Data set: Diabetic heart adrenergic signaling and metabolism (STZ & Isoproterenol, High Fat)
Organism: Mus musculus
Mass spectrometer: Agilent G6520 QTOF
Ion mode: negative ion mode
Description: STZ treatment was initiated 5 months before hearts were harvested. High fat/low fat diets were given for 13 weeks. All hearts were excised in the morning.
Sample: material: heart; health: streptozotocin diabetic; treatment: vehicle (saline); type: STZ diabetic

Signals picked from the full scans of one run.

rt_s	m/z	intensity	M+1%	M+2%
146	568.346	9.8e3	35	-
146	976.547	7.2e3	54	33
146	1004.576	6.2e3	49	23
147	582.363	2.5e5	29	-
147	556.313	9.1e4	27	85
147	480.297	5.3e4	28	-
147	409.225	4.2e4	21	5
147	508.327	4.1e4	28	6
147	435.240	1.8e4	28	-
147	494.312	1.1e4	32	-
147	464.280	6.1e3	38	-
147	1077.671	5.8e3	61	44
147	459.238	4.8e3	-	-
148	530.289	7.3e4	27	36
148	584.347	6.9e4	29	7
148	437.255	4.3e4	24	5
148	463.272	9.8e3	-	-
148	932.576	9.3e3	50	20
148	134.042	8.6e3	-	-
148	1053.638	7.0e3	54	50
148	960.606	5.1e3	49	-
148	904.548	5.0e3	55	-
148	590.296	4.5e3	36	-
149	560.318	2.6e4	27	-
149	522.343	8.4e3	32	-
149	1081.666	4.4e3	50	44
151	111.016	3.4e4	6	2
159	498.917	1.2e4	12	5
165	489.265	7.4e3	38	-
167	243.055	1.5e4	15	-
168	279.031	2.8e4	13	35
171	979.993	1.4e5	-	-
174	582.222	2.3e4	32	41
174	327.224	2.0e4	26	-
174	546.247	4.7e3	-	-
175	524.266	6.2e5	29	8
175	1049.538	1.7e4	57	28
175	473.270	9.0e3	34	-
175	1071.519	6.0e3	64	33
177	421.216	4.4e5	22	8
178	500.265	6.6e4	26	9
178	121.026	4.7e3	-	-
178	1025.538	4.5e3	59	-
179	460.271	1.2e4	31	-
181	462.287	3.5e4	32	-
181	980.996	3.1e4	-	-
181	865.480	1.5e4	57	-
181	207.063	5.9e3	-	-
182	476.266	4.2e4	28	-
182	368.967	3.2e4	8	-
182	412.956	5.2e3	-	-
183	478.281	5.4e4	27	-
183	436.272	4.6e4	26	-
184	867.493	6.1e3	49	-
184	841.481	5.3e3	55	-
185	452.266	5.7e4	25	5
185	293.171	9.1e3	17	-
186	465.295	4.5e4	39	13
186	405.145	7.0e3	-	-
187	538.252	7.0e3	-	-
188	480.297	1.3e5	25	5
189	817.482	3.7e4	50	-
189	464.302	2.7e4	-	-
189	287.153	6.0e3	-	-
191	767.469	4.6e3	47	-
192	339.190	2.8e4	22	6
193	265.140	2.3e4	14	7
194	134.043	1.5e4	-	-
194	602.430	6.9e3	-	-
196	207.132	1.1e4	13	-
197	325.175	1.1e5	21	7
197	793.497	1.1e4	45	-
197	239.061	5.3e3	18	-
202	311.160	1.3e5	21	6
202	574.436	8.6e3	41	16
202	183.007	5.4e3	-	-
202	309.137	4.9e3	-	-
203	769.483	5.0e4	48	-
203	604.445	1.4e4	39	13
204	819.496	1.5e4	49	-
205	390.257	3.0e4	25	8
205	616.446	5.4e3	39	-
208	297.144	4.8e4	20	8
208	407.284	1.5e4	33	-
208	795.501	5.6e3	55	-
209	388.240	1.4e4	24	-
210	618.461	1.2e4	41	-
211	215.026	9.1e4	-	-
212	386.226	3.1e4	24	-
213	362.227	1.2e4	-	-
213	588.451	7.0e3	41	-
214	217.025	3.2e4	-	-
214	157.031	9.0e3	-	-
219	355.254	4.1e4	25	-
220	357.270	2.8e4	25	-
222	359.284	7.1e3	-	-
224	363.201	2.9e4	28	-
224	772.503	8.5e3	33	-
226	327.224	4.2e6	24	-
226	333.268	1.8e4	-	-
226	385.183	7.3e3	-	-
227	331.254	2.4e5	21	-
227	507.284	7.4e4	32	-
228	329.240	1.5e6	23	-
228	130.083	1.1e5	8	1
228	888.554	2.9e4	54	-
228	509.298	2.0e4	30	20
228	191.174	5.3e3	-	-
229	771.499	1.6e4	-	-
229	365.205	1.3e4	29	-
229	1156.768	1.1e4	76	67
229	335.286	9.1e3	29	-
230	317.238	6.2e3	24	-
230	387.192	4.6e3	-	-
231	890.544	1.3e4	46	-
231	325.207	6.1e3	-	-
232	310.142	9.5e3	-	-
233	864.513	3.8e4	52	49
233	814.518	6.9e3	-	-
235	303.226	1.5e6	22	-
235	307.256	1.4e5	21	-
235	315.224	1.5e4	27	-
236	305.240	4.1e5	20	-
236	309.272	2.2e5	22	-
236	85.027	4.5e3	-	-
237	483.284	2.4e4	31	-
237	1132.770	5.9e3	76	55
238	337.302	2.8e4	24	7
238	295.256	2.6e4	-	-
238	339.197	6.1e3	-	-
238	323.286	5.0e3	-	-
238	485.298	5.0e3	-	-
240	301.210	2.9e5	21	-
240	293.241	9.2e3	28	-
241	296.259	5.6e3	-	-
243	281.241	4.4e6	19	-
243	297.271	1.5e4	25	-
243	481.271	5.6e3	33	-
243	143.031	4.4e3	-	-
244	181.066	1.0e4	-	-
244	377.225	5.4e3	33	-
245	283.257	9.9e5	19	2
245	1110.782	2.5e4	52	-
245	461.300	2.4e4	28	-
245	311.286	2.2e4	-	-
245	216.030	7.4e3	-	-
245	583.456	6.0e3	39	-
245	180.054	4.6e3	-	-
246	793.504	1.9e4	-	-
246	463.314	5.4e3	31	-
247	89.022	1.3e4	-	-
247	369.109	4.6e3	-	-
248	790.522	2.9e5	49	14
248	1108.771	4.6e4	74	-
248	581.441	1.1e4	43	-
248	161.041	5.4e3	-	-
248	312.291	4.9e3	-	-
249	279.227	1.2e7	25	-
249	459.286	8.4e4	26	-
249	269.241	7.1e4	19	-
249	179.051	6.0e4	-	-
249	366.100	9.9e3	-	-
249	375.213	9.3e3	25	-
249	794.500	8.2e3	68	32
250	367.096	4.1e4	16	-
250	361.225	6.2e3	-	-
250	337.188	4.8e3	-	-
250	418.285	4.4e3	-	-
251	267.226	4.1e4	20	-
253	277.211	1.1e6	20	-
253	1084.770	1.4e4	77	35
253	457.271	7.1e3	31	-
254	255.226	4.4e6	18	2
254	275.195	2.8e4	22	-
254	435.286	1.1e4	26	-
254	351.213	8.0e3	31	-
255	265.210	1.3e4	22	-
255	945.612	4.5e3	61	23
256	253.211	3.9e5	17	-
256	1176.211	1.1e4	38	13
257	297.237	1.2e4	-	-
257	172.986	1.2e4	-	-
258	321.036	1.4e4	18	8
259	251.195	2.1e5	17	-
259	241.211	1.1e5	17	2
259	295.221	3.6e4	24	-
259	296.127	2.7e4	16	5
259	343.220	1.5e4	31	-
259	113.021	1.4e4	-	-
259	59.012	7.2e3	-	-
260	239.195	1.3e4	16	-
260	365.333	1.2e4	29	-
261	249.179	3.8e4	18	-
263	555.260	7.9e3	-	-
263	247.163	7.4e3	21	-
264	227.195	2.1e5	15	2
264	166.024	5.9e3	-	-
265	405.146	1.1e4	-	-
265	511.291	4.5e3	30	-
266	116.068	5.1e5	6	-
266	319.220	1.1e4	24	-
266	269.210	7.7e3	-	-
267	745.486	5.0e4	43	14
267	225.180	4.4e4	17	-
267	339.318	1.0e4	-	-
268	509.276	9.3e3	29	-
268	309.270	4.4e3	-	-
269	188.981	1.8e4	-	-
269	293.205	9.9e3	-	-
270	310.118	2.4e4	14	5
270	109.026	4.9e3	12	-
271	959.602	5.2e3	-	-
273	223.164	4.3e4	17	-
273	267.190	2.2e4	18	-
273	213.180	9.1e3	18	-
275	130.058	5.6e4	7	-
275	317.204	5.6e3	-	-
276	507.262	1.5e4	29	-
280	483.262	1.0e4	28	7
281	299.249	5.9e3	20	-
282	243.189	7.1e3	19	-
283	188.015	1.0e4	-	-
285	297.236	9.1e3	-	-
286	241.175	1.8e4	18	-
287	199.164	2.2e4	16	-
290	135.027	9.7e4	7	-
291	816.514	6.1e3	-	-
292	164.067	3.1e4	12	-
292	911.604	4.6e3	57	-
293	197.149	8.8e3	-	-
294	239.159	3.8e4	16	-
294	203.077	1.1e4	-	-
297	228.074	5.2e3	-	-
299	821.516	6.4e3	57	-
299	282.076	4.7e3	-	-
300	364.222	5.6e3	-	-
301	125.014	1.7e4	-	-
301	293.170	1.4e4	23	-
306	112.048	9.2e3	-	-
309	283.106	3.8e4	-	-
309	299.080	4.8e3	-	-
310	215.158	8.9e3	-	-
310	472.167	8.0e3	-	-
311	88.038	5.6e4	5	-
312	284.108	4.7e3	-	-
313	978.957	7.0e3	-	-
314	148.039	8.1e3	-	-
319	213.143	2.3e4	14	-
321	171.133	8.4e3	14	-
322	935.602	3.8e4	56	-
327	937.608	7.7e3	-	-
328	367.348	5.6e3	-	-
332	303.042	1.8e4	15	36
333	267.066	3.7e5	12	2
333	535.141	4.9e3	-	-
334	420.114	1.3e4	21	-
334	114.052	1.2e4	-	-
337	1072.610	1.1e4	64	24
337	557.122	4.4e3	33	-
338	291.159	1.2e4	15	-
339	325.023	1.1e4	-	-
340	152.039	6.0e3	-	-
346	157.118	4.6e4	9	-
346	748.503	3.2e4	28	-
348	179.050	1.8e4	-	-
349	428.168	1.5e4	22	-
350	747.500	7.2e4	-	-
354	804.532	4.5e3	-	-
356	59.012	5.5e3	-	-
358	864.555	9.6e4	53	48
358	841.519	2.4e4	-	-
359	836.524	7.0e3	-	-
359	221.075	6.9e3	-	-
359	890.569	5.7e3	-	-
361	840.515	4.8e4	-	-
363	842.520	2.3e4	43	-
363	187.128	1.2e4	15	-
365	220.112	6.6e3	-	-
368	868.544	7.3e3	-	-
369	893.576	5.5e3	62	-
370	146.077	2.5e4	9	-
371	773.514	1.3e4	-	-
377	196.068	6.2e3	-	-
378	143.103	4.5e3	-	-
384	379.077	5.6e3	16	-
389	884.515	4.8e3	-	-
392	883.512	8.5e3	-	-
393	377.076	1.3e4	-	-
395	787.491	1.9e4	-	-
395	849.564	5.6e3	-	-
398	786.488	3.4e4	-	-
399	857.497	7.0e3	-	-
399	788.503	5.7e3	-	-
400	824.517	7.8e3	-	-
402	848.560	1.1e4	-	-
409	850.557	8.6e3	50	-
416	859.513	5.0e3	52	-
419	826.528	5.9e3	-	-
428	817.543	9.7e3	-	-
429	844.536	4.8e3	-	-
430	180.061	2.7e4	-	-
433	816.539	1.9e4	-	-
433	819.534	7.2e3	-	-
435	792.516	1.4e4	48	-
435	210.001	9.1e3	-	-
435	643.273	6.9e3	-	-
438	794.514	5.9e3	43	-
442	818.533	1.5e4	-	-
443	621.283	8.6e3	23	6
447	619.274	7.6e4	32	-
447	771.499	4.7e3	-	-
448	599.305	2.2e4	32	8
450	770.495	9.1e3	-	-
450	159.097	6.5e3	-	-
453	149.981	5.6e3	-	-
455	182.007	3.5e4	7	6
461	595.274	9.2e3	37	-
465	766.520	2.0e4	-	-
467	536.491	7.4e3	-	-
470	767.524	9.8e3	-	-
473	909.529	2.8e4	-	-
473	774.524	2.3e4	-	-
474	572.468	1.5e4	-	-
474	574.467	6.0e3	-	-
477	573.471	5.8e3	-	-
477	149.056	4.7e3	-	-
478	910.532	1.6e4	-	-
478	775.528	1.3e4	-	-
478	175.037	9.7e3	-	-
486	776.532	4.7e3	-	-
488	131.067	1.1e4	9	-
491	181.960	8.0e3	-	-
497	417.990	8.7e3	-	-
497	237.084	4.6e3	-	-
498	242.169	1.1e4	16	-
498	286.970	5.5e3	-	-
499	543.001	9.4e3	16	23
500	911.541	8.1e3	-	-
523	79.955	8.1e3	-	-
524	752.061	7.3e3	75	-
525	501.036	3.1e4	-	-
526	1188.105	6.2e3	98	-
527	1124.099	1.9e4	-	-
527	1187.605	1.1e4	57	23
527	127.003	5.8e3	-	-
527	1125.599	5.7e3	51	-
528	499.039	1.5e5	14	-
528	1061.593	6.4e3	67	-
529	124.003	3.6e6	4	5
529	249.015	1.8e5	7	10
529	874.075	1.1e5	24	37
529	624.051	5.3e4	19	27
529	999.086	1.8e4	33	-
529	117.052	1.0e4	-	-
529	106.977	6.2e3	-	-
530	749.063	1.1e5	22	32
530	1125.099	1.3e4	79	31
530	1124.600	5.7e3	-	-
530	502.038	4.7e3	-	-
531	1044.990	1.4e4	28	-
531	1186.608	8.7e3	-	-
531	1187.107	6.1e3	-	-
532	1001.084	8.9e3	29	-
533	374.027	2.1e4	13	-
536	1197.597	4.4e3	118	-
539	1146.080	7.3e3	-	-
540	897.058	6.4e3	-	-
541	1021.068	1.1e4	29	43
541	898.053	1.0e4	25	20
542	118.047	5.5e3	-	-
543	771.044	4.3e4	22	31
543	896.056	2.6e4	-	-
543	646.032	1.4e4	19	28
544	957.577	5.9e3	48	-
545	521.020	5.7e4	14	22
545	918.037	1.0e4	25	39
545	396.008	9.1e3	12	16
546	1043.050	6.7e3	29	-
547	885.529	1.5e5	52	15
547	793.025	2.1e4	23	34
547	190.048	5.8e3	10	-
548	668.014	5.7e3	21	31
549	270.996	1.7e5	7	10
549	166.012	2.8e4	-	-
549	815.007	1.1e4	25	33
549	940.017	5.5e3	28	42
550	543.002	3.4e4	15	22
551	417.990	3.6e4	10	16
552	564.983	2.5e4	13	22
552	836.988	7.7e3	20	29
552	1032.521	6.3e3	57	-
553	711.975	9.9e3	20	27
553	858.969	5.0e3	25	35
555	439.044	1.8e4	15	12
556	586.037	5.7e3	19	-
556	475.947	5.2e3	14	50
556	328.954	4.5e3	-	-
557	181.960	1.4e4	-	-
557	151.997	9.1e3	7	-
557	314.032	6.8e3	15	9
